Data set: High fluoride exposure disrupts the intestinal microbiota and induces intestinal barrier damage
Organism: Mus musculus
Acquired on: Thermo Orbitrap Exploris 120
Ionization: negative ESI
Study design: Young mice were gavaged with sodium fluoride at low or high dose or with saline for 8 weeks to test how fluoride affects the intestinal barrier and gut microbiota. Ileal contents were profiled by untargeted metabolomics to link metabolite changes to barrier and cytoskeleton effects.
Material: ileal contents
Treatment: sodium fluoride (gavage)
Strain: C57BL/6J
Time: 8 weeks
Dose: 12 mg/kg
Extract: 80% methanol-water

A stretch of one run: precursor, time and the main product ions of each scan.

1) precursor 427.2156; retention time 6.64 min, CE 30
```text
1) 91.055;16
2) 99.926;19
3) 100.933;100
4) 116.928;10
5) 147.045;17
6) 164.071;94
7) 165.075;17
8) 278.249;6
9) 290.249;5
10) 382.308;5
```

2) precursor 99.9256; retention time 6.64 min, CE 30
```text
1) 83.931;3
2) 99.926;100
```

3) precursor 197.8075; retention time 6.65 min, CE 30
```text
1) 160.842;23
2) 162.839;65
3) 197.807;100
```

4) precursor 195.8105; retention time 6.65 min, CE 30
```text
1) 128.010;7
2) 160.842;87
3) 195.810;100
```

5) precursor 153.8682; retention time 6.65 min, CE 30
```text
1) 153.868;100
```

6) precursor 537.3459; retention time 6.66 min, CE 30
```text
1) 100.934;7
2) 116.928;5
3) 127.925;4
4) 339.326;8
5) 340.328;11
6) 433.262;100
7) 434.262;6
8) 499.240;6
```

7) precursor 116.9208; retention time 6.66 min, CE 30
```text
1) 99.926;100
```

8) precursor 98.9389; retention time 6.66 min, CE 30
```text
1) 97.931;1
2) 98.939;100
```

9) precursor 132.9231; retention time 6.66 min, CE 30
```text
1) 100.933;23
2) 115.920;100
3) 132.923;41
```

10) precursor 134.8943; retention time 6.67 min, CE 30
```text
1) 117.918;1
2) 134.894;100
```

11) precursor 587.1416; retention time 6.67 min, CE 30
```text
1) 125.873;42
2) 160.842;100
3) 200.859;3
```

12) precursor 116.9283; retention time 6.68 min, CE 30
```text
1) 99.926;2
2) 116.928;100
```

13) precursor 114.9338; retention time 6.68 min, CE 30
```text
1) 71.014;1
2) 97.931;2
3) 99.926;16
4) 114.934;100
```

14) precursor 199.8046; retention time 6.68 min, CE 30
```text
1) 99.926;13
2) 162.839;51
3) 164.836;40
4) 199.805;100
```

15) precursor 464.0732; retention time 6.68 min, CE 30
```text
1) 96.960;13
2) 160.842;100
3) 164.071;35
4) 405.230;16
5) 406.233;7
6) 426.300;80
7) 427.304;41
8) 428.306;12
9) 429.104;7
10) 464.073;71
```

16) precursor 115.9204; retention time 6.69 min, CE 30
```text
1) 99.926;3
2) 115.920;100
```

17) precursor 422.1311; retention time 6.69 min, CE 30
```text
1) 103.912;7
2) 118.899;100
3) 119.908;4
4) 135.902;4
5) 386.155;8
6) 422.132;11
```

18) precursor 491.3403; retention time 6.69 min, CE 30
```text
1) 433.261;100
2) 434.264;5
```

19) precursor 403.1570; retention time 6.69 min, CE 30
```text
1) 99.926;100
2) 100.926;82
3) 100.934;63
4) 101.924;80
5) 101.933;51
6) 102.931;54
7) 116.928;63
8) 117.928;53
9) 118.926;41
10) 387.149;45
```

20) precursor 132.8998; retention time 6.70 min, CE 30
```text
1) 100.933;22
2) 115.920;100
3) 116.920;3
4) 132.900;22
```

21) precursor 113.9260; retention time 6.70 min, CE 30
```text
1) 44.998;1
2) 97.931;3
3) 113.926;100
```

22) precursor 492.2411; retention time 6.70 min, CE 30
```text
1) 100.933;11
2) 433.261;100
3) 434.263;78
4) 474.231;4
5) 492.242;4
```

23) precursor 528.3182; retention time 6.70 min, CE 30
```text
1) 80.965;23
2) 100.933;19
3) 101.934;8
4) 102.932;11
5) 116.928;89
6) 200.858;100
7) 201.859;15
8) 433.262;88
9) 434.265;16
10) 435.262;40
```

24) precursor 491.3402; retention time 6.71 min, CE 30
```text
1) 100.933;9
2) 101.933;4
3) 426.300;3
4) 434.264;21
5) 435.262;100
6) 436.262;4
7) 475.233;4
```

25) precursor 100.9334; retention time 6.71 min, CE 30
```text
1) 99.925;1
2) 100.933;100
```

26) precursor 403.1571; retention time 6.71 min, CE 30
```text
1) 99.926;96
2) 100.926;65
3) 100.934;63
4) 101.924;69
5) 101.933;41
6) 102.931;50
7) 116.071;100
8) 116.928;61
9) 117.929;42
10) 118.925;45
```

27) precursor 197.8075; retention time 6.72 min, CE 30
```text
1) 160.842;24
2) 162.839;64
3) 197.807;100
```

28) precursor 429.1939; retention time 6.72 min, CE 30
```text
1) 100.933;45
2) 116.928;40
3) 130.087;44
4) 131.091;4
5) 154.944;38
6) 172.954;46
7) 213.095;5
8) 255.105;5
9) 392.316;100
10) 393.319;72
```

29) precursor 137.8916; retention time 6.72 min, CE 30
```text
1) 136.892;4
2) 137.891;100
3) 138.019;1
```

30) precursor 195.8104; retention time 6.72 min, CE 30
```text
1) 128.010;11
2) 160.842;87
3) 195.811;100
```

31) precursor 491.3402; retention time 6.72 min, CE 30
```text
1) 100.933;6
2) 434.264;20
3) 435.261;100
4) 436.262;3
```

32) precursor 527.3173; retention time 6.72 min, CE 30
```text
1) 100.934;18
2) 101.933;11
3) 102.931;8
4) 116.928;36
5) 160.842;5
6) 200.859;79
7) 392.316;54
8) 433.263;38
9) 434.264;100
10) 473.109;5
```

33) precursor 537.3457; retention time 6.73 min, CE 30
```text
1) 100.933;4
2) 339.327;4
3) 340.328;6
4) 433.262;100
5) 434.264;7
```

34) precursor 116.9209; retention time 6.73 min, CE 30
```text
1) 99.926;100
```

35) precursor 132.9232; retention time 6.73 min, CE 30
```text
1) 100.933;22
2) 115.920;100
3) 132.923;40
```

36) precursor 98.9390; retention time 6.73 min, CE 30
```text
1) 97.931;1
2) 98.939;100
```

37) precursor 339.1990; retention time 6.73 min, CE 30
```text
1) 72.011;1
2) 73.924;1
3) 163.112;3
4) 271.225;1
5) 339.197;100
```

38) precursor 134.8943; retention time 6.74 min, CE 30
```text
1) 134.868;2
2) 134.894;100
3) 134.922;1
```

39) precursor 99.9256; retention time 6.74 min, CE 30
```text
1) 83.931;2
2) 99.926;100
```

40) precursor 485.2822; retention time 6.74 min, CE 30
```text
1) 53.921;4
2) 99.009;1
3) 100.934;3
4) 116.928;3
5) 250.959;1
6) 382.250;5
7) 485.281;100
```

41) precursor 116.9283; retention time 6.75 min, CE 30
```text
1) 99.926;2
2) 116.928;100
```

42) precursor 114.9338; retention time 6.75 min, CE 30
```text
1) 97.931;2
2) 99.926;15
3) 114.934;100
```

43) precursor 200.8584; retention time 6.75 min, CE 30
```text
1) 99.926;28
2) 164.836;1
3) 200.858;100
```

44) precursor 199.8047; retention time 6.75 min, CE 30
```text
1) 68.031;2
2) 99.926;12
3) 138.162;2
4) 162.839;47
5) 164.836;45
6) 199.805;100
```

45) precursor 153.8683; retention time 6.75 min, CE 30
```text
1) 58.954;1
2) 153.868;100
```

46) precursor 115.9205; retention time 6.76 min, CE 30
```text
1) 99.926;3
2) 115.920;100
```

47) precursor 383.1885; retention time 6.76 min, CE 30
```text
1) 84.939;20
2) 85.939;11
3) 100.933;26
4) 101.933;14
5) 116.928;100
6) 117.928;52
7) 322.190;21
8) 340.201;61
9) 366.181;12
10) 383.188;14
```

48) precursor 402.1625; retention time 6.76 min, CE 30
```text
1) 99.926;10
2) 100.934;4
3) 103.912;20
4) 116.929;4
5) 118.899;8
6) 119.907;7
7) 124.007;4
8) 135.902;10
9) 366.186;48
10) 402.163;100
```

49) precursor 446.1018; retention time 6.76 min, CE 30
```text
1) 160.842;2
2) 162.839;70
3) 411.133;3
4) 446.102;100
```

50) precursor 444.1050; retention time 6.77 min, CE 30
```text
1) 160.842;64
2) 409.136;3
3) 444.105;100
```

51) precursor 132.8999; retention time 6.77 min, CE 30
```text
1) 100.933;23
2) 115.920;100
3) 116.920;4
4) 132.900;19
```

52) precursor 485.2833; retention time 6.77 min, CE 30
```text
1) 53.921;4
2) 80.965;1
3) 100.934;6
4) 116.928;4
5) 276.113;1
6) 382.250;6
7) 485.281;100
```

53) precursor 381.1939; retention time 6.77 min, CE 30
```text
1) 82.944;7
2) 97.931;3
3) 98.939;8
4) 114.934;35
5) 319.194;5
6) 337.205;14
7) 363.183;3
8) 381.194;100
```

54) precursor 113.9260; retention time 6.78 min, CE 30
```text
1) 44.998;1
2) 97.931;4
3) 113.926;100
```

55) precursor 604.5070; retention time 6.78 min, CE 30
```text
1) 80.965;24
2) 116.929;28
3) 254.117;10
4) 279.231;10
5) 339.328;15
6) 342.299;54
7) 350.234;42
8) 351.240;69
9) 352.235;100
10) 561.467;14
```

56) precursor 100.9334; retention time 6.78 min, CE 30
```text
1) 99.926;1
2) 100.933;100
```

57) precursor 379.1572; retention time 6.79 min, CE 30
```text
1) 84.939;22
2) 99.926;48
3) 100.926;24
4) 100.933;32
5) 116.928;100
6) 117.928;52
7) 318.159;28
8) 336.170;36
9) 344.138;22
10) 362.149;37
```

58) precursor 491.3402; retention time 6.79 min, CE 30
```text
1) 433.261;100
2) 434.263;4
```

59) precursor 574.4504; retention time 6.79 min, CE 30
```text
1) 223.133;1
2) 336.220;1
3) 350.236;1
4) 556.443;1
5) 574.449;100
```

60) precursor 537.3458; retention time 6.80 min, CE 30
```text
1) 79.957;9
2) 127.924;42
3) 237.222;20
4) 254.248;8
5) 263.238;8
6) 280.264;37
7) 281.267;9
8) 309.279;15
9) 340.329;10
10) 433.262;100
```

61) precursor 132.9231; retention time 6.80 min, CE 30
```text
1) 100.933;23
2) 115.920;100
3) 132.923;43
```

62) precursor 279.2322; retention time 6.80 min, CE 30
```text
1) 279.152;1
2) 279.168;1
3) 279.232;100
4) 279.297;1
5) 279.312;1
```

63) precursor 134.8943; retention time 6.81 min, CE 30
```text
1) 117.918;1
2) 134.894;100
```

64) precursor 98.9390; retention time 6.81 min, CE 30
```text
1) 97.931;1
2) 98.939;100
```

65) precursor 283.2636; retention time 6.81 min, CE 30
```text
1) 283.179;1
2) 283.263;100
3) 283.329;1
4) 283.346;1
```

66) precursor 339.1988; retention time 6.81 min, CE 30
```text
1) 75.009;1
2) 339.198;100
```

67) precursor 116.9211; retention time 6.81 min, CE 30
```text
1) 99.926;100
```

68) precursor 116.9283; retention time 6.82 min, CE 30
```text
1) 99.926;2
2) 116.928;100
```

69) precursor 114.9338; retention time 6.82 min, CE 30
```text
1) 97.931;2
2) 99.926;8
3) 114.934;100
```

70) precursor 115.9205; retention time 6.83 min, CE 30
```text
1) 99.926;3
2) 115.920;100
```

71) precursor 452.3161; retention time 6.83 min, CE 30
```text
1) 58.030;4
2) 91.055;16
3) 147.045;15
4) 152.996;4
5) 164.071;100
6) 171.006;3
7) 316.264;5
8) 408.326;7
9) 452.322;80
```

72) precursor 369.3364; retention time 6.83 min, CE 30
```text
1) 323.331;12
2) 369.336;100
```

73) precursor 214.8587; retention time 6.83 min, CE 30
```text
1) 84.975;7
2) 114.934;15
3) 116.928;13
4) 197.856;73
5) 214.859;100
```

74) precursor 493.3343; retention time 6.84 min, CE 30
```text
1) 96.960;5
2) 283.263;7
3) 434.264;20
4) 435.261;100
5) 436.263;3
6) 493.331;31
```

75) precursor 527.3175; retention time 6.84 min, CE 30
```text
1) 80.965;12
2) 100.933;26
3) 101.934;5
4) 198.864;6
5) 433.262;100
6) 434.264;7
7) 527.324;21
```

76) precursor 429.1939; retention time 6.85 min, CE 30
```text
1) 100.933;100
2) 116.928;4
3) 172.954;8
```

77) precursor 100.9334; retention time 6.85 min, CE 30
```text
1) 99.926;1
2) 100.933;100
```

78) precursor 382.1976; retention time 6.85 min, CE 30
```text
1) 84.939;21
2) 99.926;8
3) 100.933;24
4) 114.934;20
5) 116.928;100
6) 321.189;14
7) 338.211;6
8) 339.199;40
9) 365.178;8
10) 382.202;41
```

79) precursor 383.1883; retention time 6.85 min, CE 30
```text
1) 84.939;8
2) 99.926;2
3) 100.933;8
4) 116.928;31
5) 321.189;5
6) 339.199;14
7) 365.178;3
8) 383.188;100
```

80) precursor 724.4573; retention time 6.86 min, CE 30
```text
1) 157.967;76
2) 255.232;100
3) 358.181;31
4) 396.196;15
5) 412.191;16
6) 414.207;24
7) 438.207;11
8) 651.428;69
9) 678.603;25
10) 724.455;66
```

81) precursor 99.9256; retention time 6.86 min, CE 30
```text
1) 83.931;2
2) 99.926;100
```

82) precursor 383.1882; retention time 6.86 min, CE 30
```text
1) 84.939;25
2) 86.937;22
3) 100.933;24
4) 102.931;25
5) 116.928;92
6) 117.928;91
7) 118.926;95
8) 323.191;41
9) 341.201;100
10) 367.181;25
```

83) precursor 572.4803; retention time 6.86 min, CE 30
```text
1) 80.965;88
2) 116.928;100
3) 117.928;46
4) 223.134;48
5) 255.892;28
6) 279.230;66
7) 293.212;56
8) 297.823;31
9) 461.355;40
10) 555.439;67
```

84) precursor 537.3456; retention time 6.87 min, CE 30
```text
1) 127.924;27
2) 237.222;33
3) 254.248;12
4) 263.237;15
5) 280.264;53
6) 281.266;15
7) 309.280;10
8) 340.329;13
9) 433.262;100
10) 434.263;11
```

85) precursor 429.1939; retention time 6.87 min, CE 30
```text
1) 100.933;100
2) 101.933;71
3) 102.931;67
4) 172.954;6
5) 173.955;6
6) 174.953;6
7) 339.184;3
8) 357.157;3
9) 383.176;3
```

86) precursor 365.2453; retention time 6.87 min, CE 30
```text
1) 100.934;100
2) 180.890;60
3) 217.991;58
```

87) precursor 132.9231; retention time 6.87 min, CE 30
```text
1) 100.933;22
2) 115.920;100
3) 116.920;3
4) 132.923;42
```

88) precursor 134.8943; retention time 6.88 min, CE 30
```text
1) 117.918;1
2) 134.894;100
```

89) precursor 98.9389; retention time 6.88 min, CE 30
```text
1) 97.931;1
2) 98.939;100
```

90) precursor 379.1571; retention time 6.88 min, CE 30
```text
1) 84.939;6
2) 99.926;12
3) 100.933;9
4) 116.928;24
5) 275.150;9
6) 317.157;5
7) 333.228;100
8) 335.168;7
9) 361.146;6
10) 379.157;40
```

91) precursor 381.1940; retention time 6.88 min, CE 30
```text
1) 82.944;7
2) 97.931;3
3) 98.939;9
4) 114.934;39
5) 277.149;3
6) 319.196;4
7) 334.229;10
8) 335.228;33
9) 337.206;14
10) 381.195;100
```

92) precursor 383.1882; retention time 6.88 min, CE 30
```text
1) 86.937;21
2) 100.933;27
3) 101.934;23
4) 102.931;26
5) 116.928;88
6) 117.928;85
7) 118.926;92
8) 323.191;33
9) 341.201;100
10) 367.181;23
```

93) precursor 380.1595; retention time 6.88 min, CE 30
```text
1) 99.926;5
2) 100.933;5
3) 116.928;13
4) 117.928;6
5) 275.150;7
6) 276.151;8
7) 333.228;27
8) 334.230;100
9) 336.170;6
10) 380.159;28
```

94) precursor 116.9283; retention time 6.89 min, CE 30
```text
1) 99.926;2
2) 116.928;100
```

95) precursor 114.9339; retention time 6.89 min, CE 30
```text
1) 97.931;2
2) 99.926;13
3) 114.934;100
```

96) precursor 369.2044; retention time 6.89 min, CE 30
```text
1) 323.331;100
```

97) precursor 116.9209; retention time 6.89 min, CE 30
```text
1) 99.926;100
```

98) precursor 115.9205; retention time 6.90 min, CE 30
```text
1) 99.926;3
2) 115.920;100
```

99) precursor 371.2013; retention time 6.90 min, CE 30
```text
1) 68.004;8
2) 92.004;9
3) 100.934;27
4) 324.334;100
5) 325.339;16
```

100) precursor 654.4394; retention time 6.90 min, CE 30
```text
1) 116.928;100
2) 283.243;3
3) 355.321;7
4) 381.275;7
5) 382.278;3
6) 398.362;4
7) 618.204;6
```
